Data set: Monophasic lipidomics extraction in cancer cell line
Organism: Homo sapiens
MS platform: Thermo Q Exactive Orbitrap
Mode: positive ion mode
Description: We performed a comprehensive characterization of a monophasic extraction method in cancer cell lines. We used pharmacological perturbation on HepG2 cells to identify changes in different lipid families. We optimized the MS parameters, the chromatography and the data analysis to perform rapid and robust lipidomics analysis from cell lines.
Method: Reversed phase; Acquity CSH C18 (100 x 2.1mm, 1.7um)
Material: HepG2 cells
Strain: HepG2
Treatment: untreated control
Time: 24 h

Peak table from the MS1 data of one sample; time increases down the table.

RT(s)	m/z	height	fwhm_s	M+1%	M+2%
630	820.6593	5.8e5	7	46	-
630	829.4307	4.5e5	6	48	-
630	866.6653	3.8e5	6	59	-
630	756.5904	3.1e5	6	51	-
630	341.3052	2.7e5	8	-	-
630	274.2741	2.4e5	10	-	-
630	778.5913	2.3e5	20	-	-
630	851.4103	2.2e5	6	-	-
630	676.5881	2.2e5	5	-	-
630	1047.3658	2.2e5	5	-	-
630	753.4460	2.1e5	5	-	-
630	918.6967	2.0e5	6	69	-
630	1075.3651	2.0e5	6	-	-
631	800.6611	2.8e6	5	49	14
631	782.6508	9.2e5	5	66	-
631	964.7300	7.0e5	4	55	22
631	986.7119	4.0e5	4	56	-
631	680.4809	3.3e5	12	42	-
631	1069.3466	2.3e5	7	-	-
631	665.5829	1.4e6	6	19	-
631	693.5450	2.3e5	7	-	-
631	352.2486	2.1e5	99	-	-
632	798.6015	2.6e6	5	50	-
632	822.6427	2.4e6	5	47	-
632	868.6793	2.1e6	9	56	17
632	621.5457	1.4e6	6	45	11
632	820.5820	6.5e5	5	47	-
632	608.5991	5.1e5	5	48	-
632	714.6045	4.7e5	6	-	-
632	768.5909	3.8e5	6	51	-
632	679.5989	3.6e5	5	-	-
632	734.6048	3.2e5	6	45	-
632	942.6018	2.5e5	5	41	-
632	719.5613	2.2e5	3	-	-
632	940.5424	2.2e5	4	63	-
633	659.5011	3.2e6	7	42	13
633	763.4868	2.5e6	5	41	11
633	478.3900	1.8e6	102	34	7
633	582.5830	1.4e6	5	38	8
633	652.5876	5.4e5	8	-	-
633	975.4059	3.7e5	6	42	-
633	771.6381	3.5e5	4	53	-
633	855.4468	3.3e5	4	41	-
633	570.4582	2.0e5	101	37	-
633	366.2643	2.9e6	142	24	3
633	666.6056	1.1e6	7	52	-
633	680.6203	9.6e5	6	50	-
633	380.2800	9.1e5	142	26	-
633	883.4454	8.8e5	6	39	12
633	1002.7462	6.8e5	4	66	23
633	1024.7278	4.9e5	5	61	21
633	953.4240	3.4e5	7	51	-
633	694.6351	3.1e5	6	60	-
633	981.4233	2.8e5	4	43	-
633	1095.3656	2.7e5	4	-	-
633	1101.3818	2.7e5	5	52	-
634	552.5725	1.4e6	5	43	8
634	708.6510	1.4e6	6	51	14
634	639.6765	5.7e5	4	44	-
634	722.6667	5.1e5	5	48	-
634	653.6929	2.5e5	3	-	-
635	798.6819	2.4e5	5	56	-
635	335.9925	2.2e5	97	-	-
635	265.1437	4.1e5	102	-	-
636	976.7299	2.1e6	5	61	22
636	998.7120	1.6e6	4	60	21
636	830.6639	5.5e5	7	-	-
636	652.6250	5.1e5	4	43	-
636	1118.6716	4.0e5	4	58	19
636	958.7200	2.5e5	4	54	-
636	303.2257	2.3e5	95	-	-
636	1008.7337	2.2e5	4	63	-
637	874.6702	3.6e5	4	56	-
637	373.9120	3.4e5	95	-	-
637	986.7518	3.1e5	5	65	-
637	772.6684	2.7e5	4	40	-
637	806.6074	2.5e5	5	53	-
637	492.4056	7.2e5	102	34	-
637	634.6145	6.5e5	5	45	-
637	748.5863	4.3e5	6	48	-
638	774.6020	3.0e6	7	48	13
638	721.7188	2.5e6	5	50	13
638	642.5802	1.4e6	5	42	12
638	974.7512	1.2e6	5	63	-
638	849.6838	8.6e5	6	54	15
638	996.7333	7.6e5	5	63	-
638	796.5841	7.3e5	7	49	-
638	947.6600	5.0e5	5	61	-
638	916.5427	3.0e5	6	48	-
638	804.6492	2.3e5	8	57	-
639	824.6527	1.2e6	5	50	-
639	665.6924	8.7e5	5	43	-
639	579.5923	6.6e5	5	18	-
639	664.6338	6.3e5	5	36	-
639	960.7348	5.8e5	5	59	17
639	628.5521	3.7e5	9	-	-
639	894.6936	3.2e5	7	-	-
639	982.7171	3.2e5	5	60	-
639	679.7085	3.0e5	5	46	-
639	693.6874	2.6e5	5	48	-
639	678.6515	2.3e5	4	-	-
639	626.6092	2.3e5	6	-	-
640	800.6179	1.5e6	6	54	16
640	822.5974	3.5e5	5	60	-
640	698.6302	2.9e5	9	54	-
640	782.6071	2.5e5	5	66	-
640	880.6793	2.0e5	5	49	-
641	832.6634	6.0e6	5	54	17
641	695.7030	4.2e6	5	49	13
641	616.5644	2.8e6	5	41	9
641	948.7351	2.5e6	5	58	20
641	837.6816	2.5e6	5	55	15
641	792.6697	2.3e6	4	53	14
641	664.5884	2.3e6	8	-	-
641	638.6188	1.4e6	4	46	10
641	970.7168	1.3e6	5	60	21
641	935.6594	1.2e6	5	53	15
641	698.2553	6.4e5	4	-	-
641	669.5436	6.0e5	10	46	-
641	667.6714	6.0e5	4	45	-
641	1188.1585	5.8e5	3	81	40
641	897.7869	5.6e5	5	60	20
641	652.6363	5.5e5	4	-	-
641	957.6414	5.3e5	5	65	-
641	952.6231	5.3e5	5	49	-
641	699.2560	5.0e5	4	67	25
641	1055.6187	4.8e5	5	41	-
641	848.6359	4.3e5	4	55	-
641	1175.5776	4.1e5	5	49	-
641	605.5125	3.6e5	8	-	-
641	629.5528	3.6e5	8	34	-
641	823.6653	3.5e5	5	-	-
641	872.6110	3.4e5	5	57	-
641	1090.6761	2.9e5	5	56	-
641	711.6976	2.9e5	5	58	-
641	565.5200	2.7e5	7	50	-
641	650.6086	2.7e5	4	49	-
641	558.5617	2.7e5	4	41	-
641	653.6595	2.5e5	4	50	-
641	911.8024	2.4e5	4	63	-
641	725.7116	2.4e5	5	63	-
641	1072.5818	2.0e5	4	72	-
641	850.6321	1.5e6	5	54	18
641	1153.5956	4.2e5	5	56	-
641	921.6436	2.7e5	6	-	-
641	1049.6014	2.3e5	5	82	-
641	1147.5800	2.1e5	4	54	-
642	650.5729	2.2e5	6	42	-
642	600.5565	5.4e5	7	42	-
643	871.7717	7.4e5	5	55	17
643	690.6515	7.2e5	4	48	14
643	909.6439	5.9e5	5	53	16
643	840.6903	3.5e5	5	46	-
643	885.7875	3.2e5	5	56	-
643	704.6671	2.9e5	5	31	-
643	759.6735	2.3e5	4	56	-
643	1046.5674	2.3e5	5	55	-
643	605.6065	2.3e5	5	-	-
644	766.6559	3.1e6	5	53	13
644	824.6170	2.7e6	4	52	19
644	747.7350	2.6e6	5	52	14
644	668.5959	1.9e6	5	47	13
644	926.6077	6.8e5	5	54	16
644	846.5950	6.8e5	4	49	-
644	822.6258	4.9e5	4	49	-
644	719.7033	2.7e5	5	41	-
644	931.6262	2.6e5	5	55	-
644	966.5586	2.4e5	5	52	-
644	862.6724	2.1e5	5	69	-
644	876.6850	6.3e5	6	63	19
644	652.6249	3.0e5	4	-	-
644	986.7510	2.8e5	4	60	-
645	830.6637	5.3e5	10	63	-
647	602.5883	4.9e6	5	44	-
647	707.7037	3.9e6	5	48	14
647	846.6738	1.8e6	5	58	17
647	721.7194	1.8e6	5	50	14
647	642.5806	1.2e6	5	43	10
647	849.6831	6.7e5	5	-	-
647	852.6838	4.3e5	6	43	-
647	947.6610	3.3e5	5	-	-
647	664.6346	3.0e5	5	43	-
647	982.7175	2.4e6	5	57	20
647	850.6743	8.2e5	6	50	-
647	942.7235	3.4e5	5	51	-
647	774.6391	2.1e5	5	54	-
648	960.7359	3.9e6	5	58	19
648	826.6690	1.7e6	6	-	-
648	1102.6766	5.3e5	5	61	23
648	1152.8001	3.3e5	5	84	32
648	992.7608	2.7e5	5	60	-
648	1174.7818	2.6e5	4	59	26
648	841.7190	2.5e5	5	54	-
648	822.5984	2.2e5	6	50	-
649	856.6800	6.5e5	7	49	17
649	1041.6036	6.5e5	4	52	16
649	1139.5811	5.2e5	6	53	17
649	1133.5643	2.4e5	5	56	-
649	1155.5467	2.2e5	5	47	-
650	823.6665	2.9e6	5	51	14
650	943.6261	8.1e5	5	52	21
650	1161.5629	5.6e5	5	52	17
650	802.6271	2.7e5	5	-	-
650	1035.5872	2.6e5	5	60	-
650	1063.5860	2.3e5	4	56	-
650	833.7106	2.0e5	5	-	-
650	921.6445	1.9e6	5	53	15
650	800.6553	1.6e6	6	-	-
650	618.6196	2.8e5	6	36	-
651	605.5128	3.2e5	5	45	-
651	600.5575	3.1e5	4	47	-
652	840.6916	5.7e5	5	52	13
652	626.5732	1.0e6	6	46	10
652	832.6227	5.2e5	5	54	27
652	862.6735	4.4e5	5	56	24
652	670.6357	2.0e5	5	49	-
653	631.5285	8.1e5	6	44	9
653	591.5362	3.3e5	6	39	-
653	812.7239	2.2e5	11	-	-
654	776.6545	1.0e6	5	50	15
654	657.5442	4.4e5	6	46	-
654	616.6043	2.6e5	4	-	-
655	814.6780	2.0e6	4	40	-
655	782.6076	1.8e6	5	51	12
655	836.6595	1.4e6	4	51	16
655	652.5890	7.4e5	6	46	11
655	796.6673	6.4e5	5	52	-
655	804.5894	4.8e5	5	43	-
655	690.6047	3.5e5	7	48	-
655	829.7176	1.5e6	6	50	9
655	709.7195	1.1e6	5	50	14
655	608.5993	7.0e5	5	40	9
655	723.7352	5.2e5	5	54	13
655	812.6186	3.6e5	5	52	-
655	824.7007	3.6e5	4	60	16
655	1016.7636	3.0e5	5	61	26
655	590.5885	2.4e5	5	47	-
655	604.6024	2.1e5	6	43	-
656	764.7984	1.7e6	6	52	16
656	644.5966	5.3e5	5	48	-
656	1038.7445	2.3e5	5	64	22
656	677.6932	1.0e6	6	50	12
656	778.8141	9.3e5	6	56	16
657	841.7175	7.4e5	9	58	-
657	618.5808	6.1e5	5	39	-
657	831.6953	4.9e5	5	58	-
657	812.6970	1.5e6	5	54	-
657	683.7038	1.2e6	5	49	12
657	834.6770	6.1e5	5	58	-
657	697.7195	5.6e5	5	52	13
657	458.8620	2.0e5	22	-	-
658	680.7040	4.6e5	6	46	12
658	593.5996	3.2e5	5	39	-
658	694.7198	3.0e5	5	34	-
658	990.7475	5.0e6	4	61	21
658	1012.7291	3.8e6	4	60	21
658	802.6693	1.6e6	5	43	12
658	1132.6884	9.2e5	4	59	20
658	798.6834	6.8e5	5	52	17
658	972.7358	5.3e5	4	57	-
658	804.7054	4.1e5	5	-	-
658	878.7023	3.0e5	7	63	18
658	820.6655	2.7e5	5	-	-
659	786.6834	3.1e6	5	51	13
659	666.6408	2.8e6	5	47	12
659	852.6852	9.1e5	5	55	-
660	808.6650	1.2e6	5	51	-
660	753.7457	2.5e5	5	49	-
660	688.6222	2.5e5	5	48	-
661	894.6957	4.1e5	5	59	20
661	648.6300	2.4e6	8	48	11
661	813.6859	2.6e5	19	-	-
662	616.6039	5.0e6	5	47	12
662	721.7195	4.3e6	5	52	14
662	735.7352	2.5e6	5	58	15
662	822.6747	1.7e6	6	60	-
662	656.5963	1.5e6	5	48	11
662	640.6249	1.0e6	5	46	9
662	790.7398	2.5e5	21	-	-
662	678.6483	2.2e5	5	47	-
662	832.2419	1.3e6	5	79	65
662	732.5912	2.5e5	4	45	-
662	578.8220	2.1e5	22	-	-
663	824.6976	4.3e5	4	58	-
663	692.7627	3.6e5	28	-	-
663	962.7519	3.6e5	4	59	18
663	698.7800	3.0e5	26	-	-
663	765.7462	2.5e5	5	56	-
663	984.7337	2.3e5	4	53	-
664	664.6248	2.6e6	4	46	-
664	646.6142	1.4e6	4	46	-
664	829.7185	1.1e6	5	65	-
664	686.6068	4.1e5	4	46	-
664	670.7810	3.5e5	27	-	-
664	751.7297	3.2e5	5	50	-
664	868.6804	2.8e5	6	58	-
664	834.7071	2.1e5	10	-	-
665	590.5883	3.9e6	5	44	11
665	695.7036	2.3e6	5	49	14
665	709.7194	1.4e6	5	50	13
665	630.5808	8.2e5	5	49	12
665	812.7249	2.6e5	11	-	-
665	714.7456	2.5e5	28	-	-
665	690.6045	2.0e5	5	50	-
665	772.6592	2.0e5	6	54	-
665	664.5890	2.2e6	5	48	12
665	669.5440	1.3e6	5	44	11
665	685.5173	2.5e5	5	40	-
666	766.6566	2.4e5	7	53	23
666	820.6650	2.6e6	5	54	-
666	780.6717	9.0e5	5	56	17
666	940.6244	2.8e5	5	50	24
666	836.7355	2.6e5	7	61	-
666	1000.7679	2.4e5	5	61	-
667	803.7018	4.8e6	5	52	15
667	844.6796	2.1e6	10	54	17
667	638.6094	5.7e5	5	41	-
667	808.6232	4.9e5	5	57	11
667	620.5989	3.7e5	5	44	-
667	758.6073	3.6e5	6	48	-
667	831.7171	3.0e5	7	29	-
667	838.6336	2.5e5	5	55	-
667	825.6817	2.2e5	5	-	-
667	660.6304	1.1e6	5	46	11
667	747.7353	3.0e5	5	43	-
667	642.6193	2.7e5	5	49	-
669	863.6989	2.3e5	5	59	-
669	841.7166	5.2e6	5	59	18
669	1116.6923	8.8e5	4	60	22
669	818.6648	7.6e5	5	49	-
669	956.7397	4.3e5	4	62	22
670	974.7516	6.2e6	5	61	21
670	634.6143	5.1e6	5	45	12
670	996.7333	3.8e6	4	62	22
670	616.6037	1.4e6	5	46	-
670	656.5960	4.4e5	4	43	-
670	870.6952	2.3e6	6	52	16
670	721.7192	1.6e6	4	49	14
672	1049.6010	4.0e5	5	51	19
672	896.7108	3.6e5	8	59	23
672	1169.5610	3.3e5	5	49	27
673	837.6811	5.5e6	5	52	15
673	935.6594	3.9e6	5	50	14
673	1055.6186	1.2e6	5	44	13
673	1153.5956	1.1e6	6	50	20
673	1175.5772	8.6e5	6	53	19
673	1147.5790	3.6e5	6	59	17
673	957.6410	1.4e6	5	49	17
673	853.6534	4.3e5	5	49	16
673	1077.5993	3.6e5	5	54	21
674	579.5351	2.5e6	4	40	8
674	313.2738	7.6e5	5	26	-
674	852.6468	3.6e5	5	-	-
674	367.3207	3.0e5	5	-	-
674	633.6381	2.6e5	7	-	-
674	876.6896	2.3e5	5	55	-
674	859.4428	2.1e5	5	41	-
675	614.5725	5.8e6	5	41	9
675	619.5278	4.9e6	4	40	10
675	739.4869	6.6e5	5	43	10
675	341.3052	6.2e5	6	30	-
675	635.5019	5.6e5	4	51	11
675	876.6475	4.4e5	4	50	-
675	656.6201	2.7e5	5	51	-
675	623.5619	2.0e5	7	54	-
675	684.6504	8.1e5	5	47	12
675	647.4594	3.4e5	6	52	-
675	682.6357	3.1e5	6	49	-
676	645.5435	5.4e6	6	44	11
676	992.7617	4.8e5	4	68	21
676	605.5512	2.3e6	6	44	-
676	765.5027	7.7e5	5	41	11
676	661.5172	7.2e5	7	41	13
676	710.6667	5.6e5	8	50	15
676	791.5187	3.3e5	5	41	-
676	1014.7436	3.0e5	4	61	26
677	666.6041	4.5e6	5	48	13
677	671.5592	2.3e6	5	45	11
677	631.5671	9.1e5	5	45	10
677	826.6330	7.5e5	5	53	-
677	339.2897	3.2e5	7	25	-
677	687.5331	3.2e5	6	36	-
677	885.4611	2.4e5	7	50	-
677	848.6140	2.1e5	5	58	-
677	828.6932	5.5e6	5	51	16
677	850.6750	4.2e6	5	51	17
677	810.6828	1.7e6	5	53	-
677	970.6343	5.5e5	5	53	19
677	866.6492	2.2e5	5	60	-
677	736.6843	2.1e5	6	53	-
677	1090.5940	2.1e5	5	56	-
678	766.7087	6.2e5	4	58	18
678	854.7030	3.5e5	10	58	-
678	696.6286	3.1e5	5	58	21
678	780.7243	2.1e5	5	61	-
678	636.6305	5.1e6	5	46	11
678	658.6120	3.0e5	5	51	-
679	723.7351	6.2e5	6	57	14
680	610.6149	2.9e6	4	44	9
680	392.9429	3.8e5	96	-	-
